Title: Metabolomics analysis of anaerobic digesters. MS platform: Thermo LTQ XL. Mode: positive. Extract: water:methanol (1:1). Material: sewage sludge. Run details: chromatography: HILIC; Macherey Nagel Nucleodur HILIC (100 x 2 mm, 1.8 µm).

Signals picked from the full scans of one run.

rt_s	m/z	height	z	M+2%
1013	164.099	1.4e4	-	-
1013	358.012	9.7e3	-	-
1013	298.994	9.2e3	-	-
1014	325.073	2.2e4	-	-
1014	356.471	9.0e3	-	-
1016	164.104	3.0e4	-	-
1016	354.907	1.2e4	-	-
1016	237.979	1.2e4	-	-
1016	90.525	9.4e3	-	-
1017	200.019	2.0e4	-	-
1017	138.938	1.3e4	-	-
1017	143.994	8.1e3	-	-
1018	523.302	9.3e3	-	-
1018	302.305	9.2e3	-	-
1018	164.094	8.4e3	-	-
1018	105.042	1.4e4	-	-
1018	59.073	9.1e3	-	-
1018	191.022	8.4e3	-	-
1019	165.109	3.3e5	-	-
1019	98.975	2.1e4	-	-
1019	180.995	9.6e3	-	-
1019	267.172	9.3e3	-	-
1020	104.992	7.9e3	-	-
1021	77.071	1.8e4	-	-
1022	117.113	8.2e3	-	-
1022	157.999	7.9e3	-	-
1023	64.015	3.3e5	-	-
1023	200.028	1.7e4	-	-
1023	165.107	1.6e4	-	-
1023	200.042	1.1e4	-	-
1023	180.105	9.7e3	-	-
1024	88.075	1.7e5	-	-
1024	268.097	2.4e4	-	-
1024	206.992	1.6e4	-	-
1024	286.122	1.3e4	-	-
1024	99.091	1.1e4	-	-
1026	158.985	1.8e4	-	-
1026	207.159	1.4e4	-	-
1026	155.154	1.1e4	-	-
1027	256.952	1.4e4	-	-
1027	194.644	9.7e3	-	-
1027	277.478	7.8e3	-	-
1027	286.106	1.5e4	-	-
1028	298.994	1.3e4	-	-
1028	164.123	1.1e4	-	-
1028	83.060	1.0e4	-	-
1029	164.120	1.8e4	-	-
1029	166.116	1.0e4	-	-
1030	81.988	3.3e4	-	-
1030	325.072	2.1e4	-	-
1030	80.993	9.1e3	-	-
1031	164.106	7.3e4	-	-
1031	163.132	9.1e3	-	-
1034	181.028	3.6e5	-	-
1034	165.109	3.4e5	-	-
1034	242.087	2.2e4	-	-
1034	325.073	2.1e4	-	-
1034	120.966	1.5e4	-	-
1034	98.975	1.3e4	-	-
1034	176.139	1.3e4	-	-
1035	64.015	3.3e5	-	-
1035	118.086	2.4e4	-	-
1035	208.990	1.3e4	-	-
1035	158.154	9.8e3	-	-
1035	255.989	8.0e3	-	-
1035	74.096	2.2e5	-	-
1035	146.093	2.1e4	-	-
1035	150.094	1.7e4	-	-
1035	109.076	8.8e3	-	-
1036	164.140	1.2e4	-	-
1036	202.019	1.2e4	-	-
1037	286.108	1.3e4	-	-
1037	194.645	8.6e3	-	-
1037	358.367	8.1e3	-	-
1038	268.097	2.0e4	-	-
1038	77.071	1.9e4	-	-
1039	112.895	1.9e4	-	-
1039	165.050	1.0e4	-	-
1039	277.477	9.0e3	-	-
1040	158.985	2.1e4	-	-
1040	164.124	1.1e4	-	-
1040	193.142	1.1e4	-	-
1043	458.347	1.1e4	-	-
1043	195.122	8.9e3	-	-
1044	164.100	1.7e4	-	-
1044	60.057	1.1e4	-	-
1044	267.172	8.3e3	-	-
1044	455.348	8.0e3	-	-
1045	306.264	9.3e3	-	-
1045	200.042	8.3e3	-	-
1045	114.893	7.9e3	-	-
1046	146.094	2.6e4	-	-
1046	268.098	2.3e4	-	-
1046	141.005	1.0e4	-	-
1046	183.061	8.4e3	-	-
1048	130.159	3.5e5	-	-
1048	286.120	2.1e4	-	-
1048	325.072	1.9e4	-	-
1048	414.321	1.7e4	-	-
1048	158.986	1.4e4	-	-
1049	164.140	1.8e4	-	-
1049	139.990	8.1e3	-	-
1050	326.066	2.0e4	-	-
1050	167.110	1.0e4	-	-
1050	309.099	8.0e3	-	-
1051	164.080	1.9e4	-	-
1051	166.114	1.8e4	-	-
1051	502.373	1.0e4	-	-
1052	164.106	8.4e4	-	-
1052	98.975	2.2e4	-	-
1052	200.027	2.0e4	-	-
1052	286.120	2.0e4	-	-
1052	87.091	1.2e4	-	-
1052	158.996	1.7e5	-	-
1052	286.106	1.6e4	-	-
1052	237.979	1.1e4	-	-
1053	165.109	3.2e5	-	-
1053	144.982	5.8e4	-	-
1053	164.103	2.7e4	-	-
1053	146.094	2.6e4	-	-
1053	256.951	9.7e3	-	-
1053	262.042	7.9e3	-	-
1054	164.116	2.5e4	-	-
1054	200.019	1.5e4	-	-
1054	164.126	9.9e3	-	-
1054	87.091	9.0e3	-	-
1055	79.990	8.8e3	-	-
1056	130.159	3.7e5	-	-
1056	64.015	3.3e5	-	-
1056	164.127	8.4e3	-	-
1057	268.098	2.4e4	-	-
1057	120.966	1.5e4	-	-
1058	164.096	1.0e4	-	-
1059	140.002	3.2e5	-	-
1059	165.107	2.2e4	-	-
1059	77.071	1.8e4	-	-
1059	98.975	1.5e4	-	-
1059	158.982	8.9e3	-	-
1060	164.106	7.0e4	-	-
1060	164.123	1.2e4	-	-
1060	286.124	8.7e3	-	-
1060	61.047	1.5e4	-	-
1060	354.907	9.1e3	-	-
1060	193.143	8.8e3	-	-
1062	165.109	3.3e5	-	-
1062	166.106	2.0e5	-	-
1063	170.128	2.8e4	-	-
1063	455.347	9.9e3	-	-
1063	449.217	8.0e3	-	-
1065	124.087	1.3e4	-	-
1065	158.153	1.2e4	-	-
1065	181.979	8.4e3	-	-
1066	198.185	2.7e4	-	-
1066	358.012	1.0e4	-	-
1067	74.096	2.3e5	1	-
1067	222.005	1.2e4	-	-
1068	165.109	3.4e5	-	-
1068	192.141	6.7e4	-	-
1069	80.993	1.1e4	-	-
1070	140.002	3.6e5	-	-
1070	286.120	2.0e4	-	-
1070	114.091	1.6e4	-	-
1071	218.996	3.1e4	-	-
1071	104.107	1.2e4	-	-
1071	158.986	1.0e4	-	-
1071	223.005	9.7e3	-	-
1072	213.934	8.8e3	-	-
1073	98.975	1.9e4	-	-
1074	81.988	3.4e4	-	-
1074	120.966	1.5e4	-	-
1074	114.892	1.2e4	-	-
1074	105.042	9.4e3	-	-
1075	358.368	1.0e4	-	-
1075	104.992	8.4e3	-	-
1076	88.075	1.5e5	-	-
1076	268.097	1.7e4	-	-
1076	124.095	1.4e4	-	-
1077	118.086	2.2e4	-	-
1077	200.027	1.4e4	-	-
1077	166.116	9.7e3	-	-
1078	130.159	3.3e5	-	-
1078	118.086	2.0e4	-	-
1078	305.087	1.2e4	-	-
1078	60.057	1.1e4	-	-
1078	139.990	1.0e4	-	-
1080	165.109	3.3e5	-	-
1080	286.106	1.8e4	-	-
1080	200.027	1.6e4	-	-
1080	200.019	1.3e4	-	-
1080	105.042	1.1e4	-	-
1080	168.122	8.9e3	-	-
1080	163.132	8.1e3	-	-
1081	64.015	2.9e5	-	-
1081	268.103	1.6e4	-	-
1081	83.060	1.4e4	-	-
1082	502.373	1.1e4	-	-
1082	309.099	8.4e3	-	-
1083	74.096	2.1e5	-	-
1084	130.159	3.4e5	-	-
1084	64.015	2.7e5	-	-
1084	164.120	2.2e4	-	-
1084	164.124	1.3e4	-	-
1084	193.143	9.5e3	-	-
1084	80.993	9.1e3	-	-
1085	146.980	2.8e4	-	-
1085	146.093	2.4e4	-	-
1086	268.103	1.6e4	-	-
1086	158.984	9.6e3	-	-
1086	140.001	3.0e5	-	-
1086	112.895	2.4e4	-	-
1086	98.975	1.5e4	-	-
1086	223.005	1.1e4	-	-
1086	455.347	8.8e3	-	-
1086	523.302	8.4e3	-	-
1087	208.990	1.0e4	-	-
1087	294.929	9.8e3	-	-
1087	219.036	8.6e3	-	-
1088	325.073	2.1e4	-	-
1088	274.238	8.0e3	-	-
1090	165.109	3.4e5	-	-
1090	140.002	3.2e5	-	-
1090	267.172	9.9e3	-	-
1091	288.117	1.7e4	-	-
1091	77.071	1.6e4	-	-
1091	98.975	1.4e4	-	-
1091	124.087	9.4e3	-	-
1093	256.974	1.8e4	-	-
1094	105.042	1.2e4	-	-
1095	326.066	2.0e4	-	-
1095	120.966	1.4e4	-	-
1095	158.986	1.2e4	-	-
1095	124.095	1.1e4	-	-
1095	139.990	8.2e3	-	-
1096	98.975	1.6e4	-	-
1096	435.250	1.0e4	-	-
1097	165.109	3.6e5	-	-
1097	294.929	8.4e3	-	-
1098	140.002	3.2e5	-	-
1098	158.996	1.5e5	1	-
1098	256.950	1.1e4	-	-
1099	325.072	2.4e4	-	-
1099	200.018	1.5e4	-	-
1099	289.113	1.1e4	-	-
1100	192.052	8.6e3	-	-
1101	118.086	2.4e4	-	-
1101	268.098	1.7e4	-	-
1101	200.027	1.5e4	-	-
1101	523.301	9.0e3	-	-
1102	140.002	3.1e5	-	-
1102	164.140	2.0e4	-	-
1102	325.072	1.8e4	-	-
1102	131.162	1.1e4	-	-
1102	354.907	9.1e3	-	-
1104	164.079	1.8e4	-	-
1104	60.057	9.0e3	-	-
1104	168.123	1.1e4	-	-
1104	302.305	9.8e3	-	-
1104	98.975	9.7e3	-	-
1104	155.154	8.7e3	-	-
1105	181.028	3.0e5	-	-
1105	164.103	3.7e4	-	-
1105	267.172	9.9e3	-	-
1106	286.122	1.8e4	-	-
1107	286.107	2.2e4	-	-
1107	402.047	8.6e3	-	-
1108	241.528	1.0e4	-	-
1108	398.002	1.0e4	-	-
1109	268.097	2.3e4	-	-
1109	325.072	1.7e4	-	-
1109	176.139	1.4e4	-	-
1109	193.143	1.2e4	-	-
1109	358.367	1.1e4	-	-
1109	286.129	7.9e3	-	-
1110	158.984	1.3e4	-	-
1111	164.107	9.3e4	-	-
1111	200.019	1.3e4	-	-
1111	243.287	1.2e4	-	-
1112	74.096	2.1e5	-	-
1112	165.109	3.1e5	-	-
1112	330.336	8.7e3	-	-
1112	294.929	8.1e3	-	-
1113	59.059	1.9e4	-	-
1113	305.087	1.2e4	-	-
1113	112.896	1.2e4	-	-
1113	163.132	8.1e3	-	-
1113	109.076	7.9e3	-	-
1115	61.047	8.0e3	-	-
1116	158.996	1.1e5	-	-
1116	164.140	1.4e4	-	-
1116	164.130	8.0e3	-	-
1117	165.109	3.6e5	-	-
1117	140.001	2.7e5	-	-
1117	326.067	2.4e4	-	-
1117	306.264	8.6e3	-	-
1117	220.021	8.4e3	-	-
1118	192.141	6.8e4	-	-
1118	200.996	1.1e4	-	-
1119	268.103	1.7e4	-	-
1119	326.069	1.5e4	-	-
1120	146.093	1.9e4	-	-
1121	140.001	2.5e5	-	-
1121	98.975	1.4e4	-	-
1121	114.091	1.8e4	-	-
1121	164.119	1.8e4	-	-
1122	74.096	2.1e5	-	-
1122	192.052	9.9e3	-	-
1123	64.015	2.7e5	-	-
1123	184.045	1.8e4	-	-
1124	155.154	8.8e3	-	-
1126	165.109	3.4e5	-	-
1126	140.001	2.6e5	-	-
1126	59.061	2.1e4	-	-
1126	338.967	1.1e4	-	-
1126	309.098	8.4e3	-	-
1127	164.106	9.8e4	-	-
1127	101.071	3.9e4	-	-
1127	172.152	8.5e3	-	-
1129	206.991	1.1e4	-	-
1130	164.094	1.2e4	-	-
1130	302.305	7.9e3	-	-
1130	294.929	7.9e3	-	-
1131	170.128	1.8e4	-	-
1131	268.103	1.4e4	-	-
1131	463.302	1.2e4	-	-
1131	200.028	9.2e3	-	-
1133	164.091	9.2e3	-	-
1134	64.015	2.8e5	-	-
1134	458.347	1.2e4	-	-
1134	164.095	9.5e3	-	-
1134	202.027	7.9e3	-	-
1135	130.159	3.6e5	1	-
1135	120.966	1.9e4	-	-
1135	435.250	1.2e4	-	-
1135	60.057	1.1e4	-	-
1135	172.152	8.3e3	-	-
1136	112.896	1.7e4	-	-
1136	165.050	9.0e3	-	-
1137	101.071	4.1e4	-	-
1137	286.106	2.6e4	-	-
1137	286.120	2.5e4	-	-
1137	286.099	9.0e3	-	-
1138	288.117	1.8e4	-	-
1138	200.019	1.2e4	-	-
1139	168.122	9.9e3	-	-
1139	164.103	3.8e4	-	-
1140	98.975	1.2e4	-	-
1140	158.985	1.1e4	-	-
1140	96.921	8.7e3	-	-
1141	165.109	3.7e5	-	-
1141	286.125	1.1e4	-	-
1141	267.172	7.9e3	-	-
1142	124.094	2.2e4	-	-
1144	166.106	2.4e5	-	-
1144	164.079	2.3e4	-	-
1144	286.106	2.1e4	-	-
1146	120.967	1.0e4	-	-
1147	64.015	2.5e5	-	-
1147	164.140	2.3e4	-	-
1147	164.123	1.3e4	-	-
1147	151.096	1.1e4	-	-
1148	178.125	3.6e4	-	-
1148	463.302	1.6e4	-	-
1148	99.091	9.7e3	-	-
1148	155.154	9.2e3	-	-
1149	164.119	1.8e4	-	-
1149	370.295	1.8e4	-	-
1149	455.348	1.1e4	-	-
1149	206.991	8.9e3	-	-
1150	158.986	1.2e4	-	-
1151	130.159	3.0e5	-	-
1151	164.106	1.2e5	-	-
1151	164.116	4.1e4	-	-
1151	305.087	1.2e4	-	-
1152	325.073	2.5e4	-	-
1152	286.106	2.5e4	-	-
1152	77.071	1.6e4	-	-
1152	98.975	9.9e3	-	-
1152	75.099	8.9e3	-	-
1153	449.216	1.1e4	-	-
1153	241.528	1.0e4	-	-
1153	61.047	1.0e4	-	-
1153	158.154	9.5e3	-	-
1154	164.113	1.2e5	1	8
1154	60.045	1.4e4	-	-
1154	200.027	1.3e4	-	-
1154	79.990	9.8e3	-	-
1154	194.657	8.2e3	-	-
1156	309.098	8.5e3	-	-
1156	81.987	3.0e4	-	-
1156	83.060	1.0e4	-	-
1158	118.086	1.8e4	-	-
1158	286.122	1.8e4	-	-
1158	200.027	1.0e4	-	-
1158	141.005	9.9e3	-	-
1158	523.302	9.0e3	-	-
1158	286.129	7.9e3	-	-
1159	222.005	1.2e4	-	-
1160	64.015	2.7e5	-	-
1160	306.264	1.1e4	-	-
1162	268.097	2.5e4	-	-
